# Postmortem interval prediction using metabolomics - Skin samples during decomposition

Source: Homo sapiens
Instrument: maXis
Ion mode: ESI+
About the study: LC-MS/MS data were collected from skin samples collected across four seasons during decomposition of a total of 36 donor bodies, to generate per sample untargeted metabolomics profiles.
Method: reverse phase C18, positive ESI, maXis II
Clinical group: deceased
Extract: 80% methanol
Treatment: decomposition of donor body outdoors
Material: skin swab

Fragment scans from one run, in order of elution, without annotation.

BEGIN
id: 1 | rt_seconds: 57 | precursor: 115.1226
peak 87.043 I=11
peak 115.121 I=100
END

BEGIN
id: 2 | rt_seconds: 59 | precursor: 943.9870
peak 368.052 I=8
peak 426.047 I=8
peak 458.036 I=5
peak 519.095 I=6
peak 626.163 I=7
peak 659.134 I=8
peak 679.046 I=6
peak 744.032 I=6
peak 838.060 I=6
peak 943.999 I=100
END

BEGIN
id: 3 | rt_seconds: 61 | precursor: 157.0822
peak 87.043 I=13
peak 88.050 I=5
peak 157.084 I=100
END

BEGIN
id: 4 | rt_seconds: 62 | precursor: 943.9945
peak 199.066 I=6
peak 216.138 I=7
peak 233.009 I=7
peak 338.096 I=6
peak 366.134 I=9
peak 371.078 I=5
peak 588.884 I=6
peak 615.028 I=5
peak 663.388 I=5
peak 943.996 I=100
END

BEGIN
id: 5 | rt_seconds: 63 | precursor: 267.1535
peak 105.028 I=25
peak 139.147 I=23
peak 168.063 I=20
peak 191.037 I=27
peak 193.079 I=23
peak 211.057 I=27
peak 221.025 I=19
peak 250.195 I=20
peak 256.057 I=19
peak 267.156 I=100
END

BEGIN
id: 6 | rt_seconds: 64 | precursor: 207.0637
peak 115.082 I=18
peak 160.094 I=21
peak 161.109 I=16
peak 164.032 I=23
peak 178.090 I=15
peak 179.053 I=16
peak 189.080 I=15
peak 189.113 I=20
peak 196.981 I=18
peak 207.066 I=100
END

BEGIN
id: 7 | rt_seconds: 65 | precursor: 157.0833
peak 125.009 I=14
peak 141.056 I=10
peak 141.092 I=15
peak 157.083 I=100
END

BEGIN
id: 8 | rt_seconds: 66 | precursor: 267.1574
peak 114.047 I=21
peak 132.098 I=20
peak 144.107 I=13
peak 233.070 I=18
peak 245.037 I=22
peak 249.127 I=21
peak 251.203 I=15
peak 265.060 I=14
peak 265.253 I=23
peak 267.156 I=100
END

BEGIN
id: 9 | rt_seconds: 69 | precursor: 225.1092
peak 95.086 I=80
peak 109.102 I=64
peak 127.113 I=88
peak 131.967 I=51
peak 153.094 I=100
peak 163.135 I=84
peak 170.983 I=72
peak 200.960 I=57
END

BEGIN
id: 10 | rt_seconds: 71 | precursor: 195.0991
peak 97.983 I=8
peak 172.982 I=6
peak 195.096 I=100
END

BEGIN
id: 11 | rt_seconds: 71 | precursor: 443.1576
peak 81.069 I=11
peak 168.976 I=10
peak 233.074 I=100
peak 234.037 I=10
peak 273.128 I=10
peak 311.049 I=10
peak 330.128 I=10
peak 334.107 I=10
peak 371.137 I=15
peak 418.090 I=13
END

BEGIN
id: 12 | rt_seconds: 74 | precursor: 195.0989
peak 111.044 I=100
peak 124.029 I=82
peak 168.096 I=83
peak 169.075 I=58
END

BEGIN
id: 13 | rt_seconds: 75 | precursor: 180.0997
peak 94.060 I=61
peak 120.060 I=100
peak 139.956 I=62
END

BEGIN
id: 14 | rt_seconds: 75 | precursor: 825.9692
peak 233.089 I=20
peak 243.900 I=17
peak 244.884 I=19
peak 248.909 I=18
peak 321.915 I=18
peak 469.913 I=22
peak 581.909 I=23
peak 581.944 I=30
peak 583.929 I=20
peak 825.979 I=100
END

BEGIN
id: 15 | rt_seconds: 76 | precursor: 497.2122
peak 267.116 I=7
peak 284.124 I=11
peak 285.032 I=8
peak 337.038 I=15
peak 337.103 I=100
peak 338.091 I=20
peak 338.114 I=38
peak 365.109 I=8
peak 365.142 I=10
peak 385.164 I=10
END

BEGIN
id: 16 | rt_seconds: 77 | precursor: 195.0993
peak 137.061 I=100
peak 185.215 I=22
END

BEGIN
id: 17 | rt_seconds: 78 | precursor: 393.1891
peak 169.059 I=7
peak 183.090 I=17
peak 205.073 I=11
peak 233.031 I=9
peak 233.079 I=100
peak 234.083 I=44
peak 267.057 I=7
peak 285.149 I=10
peak 289.101 I=12
peak 365.198 I=11
END

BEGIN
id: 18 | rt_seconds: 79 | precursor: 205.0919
peak 105.046 I=19
peak 106.038 I=16
peak 146.057 I=22
peak 159.073 I=15
peak 188.029 I=20
peak 188.055 I=75
peak 188.077 I=100
peak 189.076 I=20
peak 197.011 I=26
peak 205.096 I=63
END

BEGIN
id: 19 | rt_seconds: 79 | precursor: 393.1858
peak 183.097 I=9
peak 229.007 I=9
peak 233.014 I=9
peak 233.076 I=100
peak 234.077 I=12
peak 235.062 I=12
peak 281.029 I=7
peak 347.187 I=10
peak 351.110 I=8
peak 357.249 I=8
END

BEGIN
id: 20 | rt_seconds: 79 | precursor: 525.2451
peak 195.172 I=16
peak 210.094 I=16
peak 283.066 I=23
peak 286.029 I=17
peak 337.108 I=58
peak 345.114 I=16
peak 365.139 I=100
peak 366.123 I=41
peak 366.142 I=49
peak 373.331 I=20
END

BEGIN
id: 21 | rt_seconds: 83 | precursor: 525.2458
peak 234.073 I=6
peak 314.132 I=7
peak 337.058 I=9
peak 337.107 I=13
peak 339.109 I=7
peak 365.139 I=100
peak 366.050 I=7
peak 366.132 I=22
peak 386.984 I=6
peak 451.077 I=10
END

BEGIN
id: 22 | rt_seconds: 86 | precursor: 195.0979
peak 89.057 I=8
peak 170.968 I=13
peak 178.113 I=11
peak 195.096 I=100
END

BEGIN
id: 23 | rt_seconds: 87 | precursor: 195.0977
peak 171.975 I=2
peak 178.131 I=13
peak 179.072 I=11
peak 185.053 I=11
peak 195.095 I=100
END

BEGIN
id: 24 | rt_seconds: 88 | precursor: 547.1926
peak 233.074 I=25
peak 337.012 I=5
peak 337.105 I=100
peak 338.071 I=7
peak 338.108 I=24
peak 339.115 I=4
peak 365.146 I=4
END

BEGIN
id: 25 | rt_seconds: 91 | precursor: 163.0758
peak 85.110 I=11
peak 104.937 I=8
peak 105.033 I=20
peak 163.073 I=100
END

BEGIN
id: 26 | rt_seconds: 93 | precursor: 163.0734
peak 106.041 I=77
peak 119.074 I=100
END

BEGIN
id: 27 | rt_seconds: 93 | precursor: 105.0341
peak 104.107 I=11
peak 105.002 I=11
peak 105.033 I=100
peak 105.072 I=9
END

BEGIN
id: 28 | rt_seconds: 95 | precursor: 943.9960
peak 317.073 I=5
peak 329.150 I=5
peak 339.219 I=6
peak 398.780 I=8
peak 405.045 I=14
peak 656.056 I=7
peak 731.040 I=5
peak 902.005 I=8
peak 940.538 I=5
peak 943.989 I=100
END

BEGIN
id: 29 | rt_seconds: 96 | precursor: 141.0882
peak 93.058 I=14
peak 96.084 I=18
peak 97.065 I=51
peak 97.962 I=12
peak 98.945 I=8
peak 111.081 I=16
peak 123.052 I=18
peak 123.078 I=19
peak 131.976 I=4
peak 141.088 I=100
END

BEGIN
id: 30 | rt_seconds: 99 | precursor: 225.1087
peak 99.045 I=25
peak 107.042 I=13
peak 111.122 I=18
peak 113.069 I=16
peak 121.027 I=14
peak 191.998 I=15
peak 208.096 I=18
peak 225.108 I=100
END

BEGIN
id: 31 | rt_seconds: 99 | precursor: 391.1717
peak 132.100 I=13
peak 167.033 I=12
peak 215.112 I=12
peak 230.948 I=14
peak 233.040 I=24
peak 233.075 I=100
peak 234.056 I=11
peak 234.085 I=32
peak 255.184 I=13
peak 361.126 I=10
END

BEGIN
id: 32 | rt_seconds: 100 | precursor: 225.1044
peak 105.074 I=51
peak 107.051 I=62
peak 139.098 I=100
peak 159.960 I=57
peak 191.155 I=44
peak 199.008 I=41
peak 206.062 I=69
peak 207.090 I=63
peak 209.125 I=29
peak 213.983 I=51
END

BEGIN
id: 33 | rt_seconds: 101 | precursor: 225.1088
peak 107.045 I=9
peak 121.066 I=11
peak 133.070 I=9
peak 165.047 I=10
peak 182.085 I=9
peak 197.187 I=12
peak 207.080 I=12
peak 207.142 I=11
peak 207.180 I=10
peak 225.106 I=100
END

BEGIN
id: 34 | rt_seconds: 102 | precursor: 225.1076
peak 105.036 I=28
peak 105.074 I=26
peak 107.048 I=17
peak 110.089 I=25
peak 114.063 I=26
peak 129.993 I=23
peak 207.115 I=22
peak 209.148 I=19
peak 221.030 I=26
peak 225.111 I=100
END

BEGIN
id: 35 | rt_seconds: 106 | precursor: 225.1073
peak 107.055 I=14
peak 163.155 I=12
peak 164.108 I=11
peak 182.091 I=12
peak 183.017 I=9
peak 207.129 I=16
peak 209.088 I=8
peak 209.191 I=12
peak 215.956 I=12
peak 225.111 I=100
END

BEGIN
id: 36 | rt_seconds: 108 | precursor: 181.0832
peak 121.058 I=100
peak 125.037 I=41
peak 131.975 I=90
peak 141.946 I=71
peak 155.098 I=74
peak 159.880 I=68
peak 163.079 I=42
peak 163.114 I=64
END

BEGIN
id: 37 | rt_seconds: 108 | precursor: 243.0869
peak 95.086 I=18
peak 133.031 I=20
peak 137.061 I=20
peak 140.050 I=18
peak 155.065 I=19
peak 181.050 I=18
peak 193.036 I=18
peak 194.060 I=20
peak 195.062 I=16
peak 243.087 I=100
END

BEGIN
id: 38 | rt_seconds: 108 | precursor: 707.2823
peak 214.036 I=6
peak 243.084 I=6
peak 247.051 I=6
peak 268.049 I=6
peak 337.104 I=9
peak 365.082 I=14
peak 365.132 I=100
peak 366.138 I=13
peak 397.104 I=8
peak 608.219 I=7
END

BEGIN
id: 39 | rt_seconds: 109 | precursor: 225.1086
peak 121.026 I=20
peak 124.065 I=22
peak 163.050 I=20
peak 180.100 I=10
peak 195.980 I=16
peak 225.112 I=100
END

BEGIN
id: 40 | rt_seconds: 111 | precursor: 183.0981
peak 93.071 I=11
peak 96.087 I=7
peak 123.042 I=10
peak 156.134 I=8
peak 159.945 I=7
peak 159.968 I=23
peak 165.053 I=13
peak 165.076 I=10
peak 165.096 I=17
peak 183.101 I=100
END

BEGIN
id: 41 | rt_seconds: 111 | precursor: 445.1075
peak 115.045 I=11
peak 132.106 I=20
peak 217.031 I=12
peak 219.132 I=13
peak 233.080 I=100
peak 234.072 I=12
peak 241.138 I=11
peak 247.951 I=10
peak 315.112 I=11
peak 389.098 I=11
END

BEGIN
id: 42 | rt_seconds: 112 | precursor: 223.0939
peak 105.070 I=5
peak 107.064 I=5
peak 121.061 I=3
peak 141.129 I=5
peak 161.095 I=4
peak 180.082 I=5
peak 207.077 I=3
peak 216.895 I=6
peak 223.093 I=100
END

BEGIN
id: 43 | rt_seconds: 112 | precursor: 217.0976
peak 84.958 I=16
peak 105.032 I=34
peak 144.081 I=33
peak 145.083 I=33
peak 154.999 I=15
peak 181.093 I=21
peak 183.091 I=21
peak 183.106 I=22
peak 215.024 I=34
peak 217.094 I=100
END

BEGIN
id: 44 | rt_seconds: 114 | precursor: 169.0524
peak 113.056 I=15
peak 115.076 I=14
peak 123.076 I=18
peak 125.048 I=7
peak 126.034 I=20
peak 141.006 I=13
peak 141.058 I=13
peak 151.076 I=24
peak 169.053 I=100
END

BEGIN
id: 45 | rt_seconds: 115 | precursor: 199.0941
peak 93.057 I=7
peak 125.060 I=8
peak 163.150 I=5
peak 182.081 I=5
peak 183.083 I=10
peak 183.104 I=25
peak 184.028 I=7
peak 197.011 I=10
peak 197.047 I=7
peak 199.091 I=100
END

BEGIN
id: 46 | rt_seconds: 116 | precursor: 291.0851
peak 107.073 I=16
peak 123.042 I=74
peak 139.039 I=100
peak 140.048 I=25
peak 165.054 I=64
peak 197.129 I=19
peak 198.123 I=18
peak 207.053 I=24
peak 259.119 I=25
peak 273.083 I=28
END

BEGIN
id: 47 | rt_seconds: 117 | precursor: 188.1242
peak 99.083 I=27
peak 115.113 I=17
peak 123.066 I=22
peak 127.039 I=21
peak 142.112 I=17
peak 155.033 I=42
peak 169.091 I=22
peak 170.150 I=21
peak 173.122 I=19
peak 188.128 I=100
END

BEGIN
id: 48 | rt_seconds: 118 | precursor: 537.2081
peak 223.135 I=6
peak 337.102 I=100
peak 338.085 I=10
peak 338.114 I=10
END

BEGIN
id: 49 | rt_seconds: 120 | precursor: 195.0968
peak 172.973 I=14
peak 177.161 I=18
peak 195.097 I=100
END

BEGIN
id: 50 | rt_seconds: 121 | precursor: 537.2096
peak 172.079 I=5
peak 225.092 I=9
peak 225.116 I=14
peak 228.989 I=5
peak 337.101 I=100
peak 338.026 I=5
peak 338.067 I=8
peak 338.103 I=36
peak 365.139 I=10
peak 372.123 I=10
END

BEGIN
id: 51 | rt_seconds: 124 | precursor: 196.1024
peak 105.034 I=61
peak 123.081 I=32
peak 127.070 I=28
peak 149.133 I=31
peak 151.077 I=42
peak 158.100 I=34
peak 163.144 I=46
peak 167.108 I=32
peak 179.111 I=100
peak 196.106 I=48
END

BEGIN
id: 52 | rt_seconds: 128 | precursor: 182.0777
peak 95.080 I=17
peak 97.098 I=17
peak 107.087 I=21
peak 119.070 I=15
peak 123.042 I=17
peak 141.043 I=16
peak 141.966 I=20
peak 155.109 I=36
peak 165.029 I=21
peak 182.076 I=100
END

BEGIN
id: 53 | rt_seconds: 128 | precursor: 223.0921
peak 95.084 I=56
peak 97.021 I=61
peak 181.035 I=32
peak 182.076 I=25
peak 205.092 I=100
peak 207.096 I=51
END

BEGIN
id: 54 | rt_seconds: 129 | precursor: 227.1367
peak 114.054 I=12
peak 129.116 I=17
peak 149.051 I=18
peak 163.098 I=9
peak 177.058 I=10
peak 183.093 I=11
peak 203.056 I=14
peak 209.125 I=13
peak 209.198 I=11
peak 227.136 I=100
END

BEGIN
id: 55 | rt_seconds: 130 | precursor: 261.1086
peak 99.045 I=5
peak 115.026 I=5
peak 149.056 I=5
peak 168.140 I=11
peak 191.079 I=8
peak 195.105 I=6
peak 197.131 I=11
peak 209.116 I=6
peak 248.951 I=5
peak 261.111 I=100
END

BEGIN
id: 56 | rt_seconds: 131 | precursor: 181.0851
peak 97.059 I=34
peak 136.078 I=70
peak 141.056 I=97
peak 141.954 I=93
peak 159.913 I=100
peak 159.935 I=85
peak 163.158 I=95
peak 177.985 I=90
END

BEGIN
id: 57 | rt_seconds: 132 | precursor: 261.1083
peak 113.094 I=10
peak 116.067 I=9
peak 156.130 I=10
peak 182.102 I=9
peak 185.045 I=10
peak 201.112 I=18
peak 242.126 I=10
peak 242.180 I=12
peak 244.109 I=14
peak 261.105 I=100
END

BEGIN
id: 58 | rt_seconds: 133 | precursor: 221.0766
peak 74.945 I=3
peak 149.038 I=6
peak 160.086 I=3
peak 181.085 I=4
peak 186.094 I=5
peak 191.046 I=4
peak 201.051 I=4
peak 203.045 I=5
peak 215.020 I=4
peak 221.074 I=100
END

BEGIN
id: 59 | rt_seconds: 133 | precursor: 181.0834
peak 95.082 I=15
peak 99.083 I=13
peak 111.042 I=16
peak 121.105 I=14
peak 125.053 I=13
peak 135.082 I=14
peak 154.088 I=14
peak 159.971 I=14
peak 163.070 I=18
peak 181.083 I=100
END

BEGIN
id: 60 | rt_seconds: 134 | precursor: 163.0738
peak 105.042 I=4
peak 114.012 I=18
peak 163.073 I=100
END
